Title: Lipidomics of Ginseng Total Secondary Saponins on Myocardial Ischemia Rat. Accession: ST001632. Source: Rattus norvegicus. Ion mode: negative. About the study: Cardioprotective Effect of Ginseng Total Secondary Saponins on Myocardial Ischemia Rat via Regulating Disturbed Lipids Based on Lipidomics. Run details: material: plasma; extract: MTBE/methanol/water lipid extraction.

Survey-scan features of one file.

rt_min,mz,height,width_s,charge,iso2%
13.92,850.562,5.8e3,67,-,-
13.92,829.559,4.2e3,47,-,-
13.92,922.581,3.4e3,13,-,-
13.92,940.647,3.1e3,10,-,-
13.92,879.597,2.8e3,24,-,-
13.92,832.665,1.7e3,12,-,-
13.92,845.568,1.7e3,7,-,-
13.92,943.724,1.4e3,5,-,-
13.94,986.761,9.2e3,9,1,-
13.94,682.636,6.4e3,5,-,-
13.96,716.633,5.0e3,4,-,-
13.96,743.653,3.2e3,5,-,-
13.96,602.388,1.5e3,10,-,-
13.97,741.497,1.2e4,48,-,-
13.97,794.651,4.0e3,5,-,-
13.97,829.583,1.3e3,7,-,-
13.99,955.713,9.5e3,8,1,-
13.99,769.586,5.2e3,7,-,-
13.99,877.697,4.1e3,8,1,-
13.99,710.623,3.9e3,7,-,-
13.99,744.424,3.9e3,23,1,-
13.99,852.578,2.1e3,12,-,-
13.99,792.533,1.9e3,40,-,-
13.99,694.398,1.6e3,4,-,-
13.99,694.312,1.4e3,5,-,-
13.99,694.890,1.3e3,4,-,-
14.01,707.614,1.2e4,5,1,-
14.01,830.612,1.1e4,8,1,-
14.01,648.631,8.6e3,5,1,-
14.01,778.598,8.2e3,7,-,-
14.01,820.584,7.2e3,5,-,-
14.01,779.614,5.2e3,7,-,-
14.01,904.716,4.3e3,5,-,-
14.01,788.640,4.3e3,5,-,-
14.01,695.665,3.7e3,5,-,-
14.01,742.567,3.3e3,5,-,-
14.01,695.593,2.7e3,4,-,-
14.01,945.684,2.4e3,5,-,-
14.01,694.294,1.5e3,5,2,-
14.01,694.921,1.4e3,7,-,-
14.01,694.181,1.2e3,4,3,-
14.01,694.246,1.2e3,7,-,-
14.01,694.360,1.1e3,7,2,-
14.01,695.781,1.0e3,4,-,-
14.03,942.816,6.7e3,5,-,-
14.03,776.544,5.1e3,7,1,-
14.03,738.663,4.8e3,10,-,-
14.03,694.956,1.2e3,4,-,-
14.03,694.371,9.9e2,7,2,-
14.05,884.722,4.6e3,5,-,-
14.07,1012.778,5.5e3,8,1,-
14.07,748.570,2.3e3,8,-,-
14.10,1027.166,2.0e3,10,-,-
14.10,861.699,1.9e3,8,-,-
14.12,1091.244,9.3e3,4,1,45
14.12,1138.286,7.9e3,5,1,69
14.12,854.578,4.8e3,33,-,-
14.12,1025.165,2.3e3,15,-,-
14.12,736.481,1.5e3,13,-,-
14.14,1089.246,7.6e3,5,1,-
14.14,730.650,3.7e3,7,-,-
14.14,549.637,3.6e3,5,2,-
14.14,764.642,1.8e3,8,-,-
14.14,1101.340,1.5e3,9,-,-
14.14,1100.324,1.3e3,8,1,-
14.14,760.515,1.2e3,12,-,-
14.14,1101.461,1.1e3,5,-,-
14.16,844.566,2.6e3,9,-,-
14.16,871.553,1.7e3,31,-,-
14.18,747.663,5.9e3,7,1,-
14.18,766.611,4.7e3,7,-,-
14.18,834.598,2.9e3,4,-,-
14.18,845.631,2.2e3,7,-,-
14.18,778.560,1.1e3,7,-,-
14.19,832.612,1.4e3,15,-,-
14.21,965.199,8.8e3,8,1,73
14.21,540.331,1.5e3,10,-,-
14.23,870.550,3.0e3,36,-,-
14.23,804.566,2.1e3,8,-,-
14.25,708.634,2.5e3,5,-,-
14.27,939.644,4.5e3,30,-,-
14.27,1012.727,3.5e3,5,-,-
14.28,899.585,2.1e3,8,-,-
14.28,928.685,1.1e3,7,-,-
14.30,1014.793,3.6e3,11,1,-
14.30,941.641,1.2e3,9,-,-
14.34,710.668,3.5e3,5,-,-
14.36,680.657,2.1e3,7,-,-
14.36,610.419,2.0e3,42,-,-
14.38,851.566,3.2e3,30,-,-
14.39,717.478,1.4e3,7,-,-
14.41,739.658,3.6e3,4,-,-
14.41,713.642,3.0e3,8,-,-
14.43,712.639,4.1e3,8,-,-
14.45,828.581,2.3e3,61,-,-
14.45,819.552,1.7e3,11,-,-
14.47,858.713,3.8e3,5,1,-
14.47,895.552,2.1e3,35,-,-
14.47,905.579,1.9e3,19,-,-
14.50,988.729,4.0e3,11,1,-
